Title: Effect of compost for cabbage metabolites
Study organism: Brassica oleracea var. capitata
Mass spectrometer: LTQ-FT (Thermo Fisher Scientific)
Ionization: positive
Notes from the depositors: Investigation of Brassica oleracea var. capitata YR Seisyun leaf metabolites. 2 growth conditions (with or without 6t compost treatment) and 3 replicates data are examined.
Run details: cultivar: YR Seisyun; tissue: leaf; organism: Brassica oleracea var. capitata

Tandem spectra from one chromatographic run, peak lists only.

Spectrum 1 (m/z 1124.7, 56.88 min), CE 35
strong (>30%): 1066.6 1065.6
medium (5-30%): 1106.7 1105.7 994.6 995.6
weak (<5%): 1096.7 1038.6 1037.7 1095.6 863.6 898.6 864.6

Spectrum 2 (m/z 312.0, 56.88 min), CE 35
strong (>30%): 284.1 270.0 246.1 248.0
medium (5-30%): 204.0 283.2 247.0 206.0 269.0 245.2 177.0 210.2 211.1 249.0
weak (<5%): 209.1 205.2 208.2 182.2 282.0 218.1 242.0

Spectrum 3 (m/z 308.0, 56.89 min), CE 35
strong (>30%): 280.0 244.0 265.9
medium (5-30%): 202.0 245.1 209.2 175.0 208.1
weak (<5%): 180.2 238.0 223.0

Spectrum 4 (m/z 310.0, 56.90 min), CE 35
strong (>30%): 281.9 246.1 268.0
medium (5-30%): 244.1 204.1 245.1 202.1 247.1 267.4 209.1 177.1
weak (<5%): 208.1 210.2 211.1 240.0 175.0

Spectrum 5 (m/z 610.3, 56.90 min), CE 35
strong (>30%): 448.2 397.3 449.3
medium (5-30%): 398.3 577.3 195.1 436.1 578.3 368.2 365.3 236.2
weak (<5%): 366.2 437.3 369.2 434.2 196.1 592.4 174.3 224.2

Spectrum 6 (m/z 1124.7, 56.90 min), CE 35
strong (>30%): 1066.6 1065.7
medium (5-30%): 1106.7 1105.7 994.7
weak (<5%): 995.7 1038.7 1037.6 1095.7 1096.7 863.5

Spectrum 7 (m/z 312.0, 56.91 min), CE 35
strong (>30%): 284.1 270.0 246.1
medium (5-30%): 248.1 204.0 247.2 283.2 206.0 210.2 177.1 211.1
weak (<5%): 249.2 209.2 179.0 282.2 241.9 245.0 227.0

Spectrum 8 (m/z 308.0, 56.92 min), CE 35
strong (>30%): 280.0 244.1 266.0
medium (5-30%): 202.0 245.1 208.2 209.2 174.9
weak (<5%): 237.9 223.1 180.1 216.1

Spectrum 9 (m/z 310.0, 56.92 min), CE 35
strong (>30%): 282.0 246.1 267.9
medium (5-30%): 244.1 204.1 245.2 202.0 281.3 247.2 209.1 177.0
weak (<5%): 208.1 175.0 211.2 240.0 210.1 225.1

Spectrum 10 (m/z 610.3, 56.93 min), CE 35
strong (>30%): 448.2 397.3 398.3
medium (5-30%): 449.3 577.3 195.1 436.1 368.3 365.2 578.3 236.2 366.2
weak (<5%): 437.2 592.3 369.3 434.2 336.3

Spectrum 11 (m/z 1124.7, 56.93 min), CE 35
strong (>30%): 1066.7 1065.6
medium (5-30%): 1106.6 1105.6 995.7
weak (<5%): 994.6 1038.8 1096.7 1037.7

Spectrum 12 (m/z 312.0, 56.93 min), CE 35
strong (>30%): 284.0 246.1 269.9 248.0
medium (5-30%): 203.9 283.1 247.1 206.1 211.2 245.2 210.1 177.1
weak (<5%): 268.8 179.1 205.4 226.9 242.0 209.1 249.1 282.0 208.2

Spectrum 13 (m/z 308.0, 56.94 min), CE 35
strong (>30%): 280.0 244.1 266.0 202.0
medium (5-30%): 245.1 208.1 175.0 209.1
weak (<5%): 180.1 223.1 237.9 216.1

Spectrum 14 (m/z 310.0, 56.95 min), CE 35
strong (>30%): 282.0 246.1 267.9
medium (5-30%): 244.1 204.1 202.1 245.1 247.1 209.1 177.0
weak (<5%): 208.1 210.2 240.0 175.0 225.0 180.2

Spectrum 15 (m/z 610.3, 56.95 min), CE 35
strong (>30%): 448.2 397.2
medium (5-30%): 449.2 577.3 398.3 436.1 195.1 365.2 368.3 578.4 236.1 366.2
weak (<5%): 592.2 437.2 434.2 591.2 174.2 224.2

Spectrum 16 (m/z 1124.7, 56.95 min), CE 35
strong (>30%): 1066.7 1065.7
medium (5-30%): 1106.7 1105.7 995.7
weak (<5%): 1038.7 994.7 1096.8

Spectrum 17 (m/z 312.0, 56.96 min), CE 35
strong (>30%): 283.9 246.0 269.9
medium (5-30%): 248.1 204.0 247.2 206.0 210.0 177.0 249.1
weak (<5%): 211.1 282.2 242.0 209.2 208.1

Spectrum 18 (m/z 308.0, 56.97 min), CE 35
strong (>30%): 280.1 244.0 266.0
medium (5-30%): 202.0 245.2 175.0 209.2 208.1
weak (<5%): 180.0 238.1 223.0

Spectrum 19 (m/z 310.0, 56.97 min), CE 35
strong (>30%): 282.1 268.0 246.1
medium (5-30%): 244.0 204.0 202.1 247.1 209.0
weak (<5%): 177.1 245.0 208.1 175.1 211.1 180.1 225.1 240.1 210.1

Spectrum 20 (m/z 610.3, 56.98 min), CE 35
strong (>30%): 448.2 397.2 398.2 449.3
medium (5-30%): 436.1 578.4 577.3 195.1 368.2 365.3 236.3 366.3 437.3
weak (<5%): 369.3 592.3 174.2 224.1 434.3 192.1

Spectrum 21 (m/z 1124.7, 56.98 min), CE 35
strong (>30%): 1066.7 1065.6
medium (5-30%): 1106.7 1105.7 995.7 994.6
weak (<5%): 1096.7 1038.7 1095.6 1037.6 898.6 863.5

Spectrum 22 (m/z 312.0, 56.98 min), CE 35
strong (>30%): 284.0 246.0 269.9 248.1
medium (5-30%): 204.0 247.1 283.1 206.1 210.1 209.1 211.1 177.0
weak (<5%): 249.1 179.1 227.0 242.1 208.1 205.1 182.2 281.9

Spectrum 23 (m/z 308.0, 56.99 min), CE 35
strong (>30%): 280.0 244.1 265.9
medium (5-30%): 202.0 245.1 209.1 174.9 208.0
weak (<5%): 180.1 238.0 222.9 216.0

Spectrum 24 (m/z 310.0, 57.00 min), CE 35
strong (>30%): 282.0 246.1 267.9 244.0
medium (5-30%): 204.0 202.1 247.1 208.1 245.1
weak (<5%): 240.0 211.1 177.1 209.2 175.0 210.2 180.2 216.2

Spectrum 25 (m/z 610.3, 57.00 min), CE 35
strong (>30%): 448.2 397.2
medium (5-30%): 449.3 398.2 577.3 195.1 436.2 365.2 368.2 578.4 236.2
weak (<5%): 366.2 592.4 437.2 369.4 224.3 380.3 174.1 192.2 560.3 434.2

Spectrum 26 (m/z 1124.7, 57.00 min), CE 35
strong (>30%): 1065.7 1066.6
medium (5-30%): 1106.6 1105.7 994.7 995.7
weak (<5%): 1038.7 1037.8 1095.6 1096.6 863.5 898.6

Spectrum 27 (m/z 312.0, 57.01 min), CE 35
strong (>30%): 284.0 246.0 270.0 248.1
medium (5-30%): 247.0 203.9 283.0 206.1 177.0 211.2 210.1 269.2
weak (<5%): 249.0 208.2 242.1 209.1 282.3 205.1 179.1
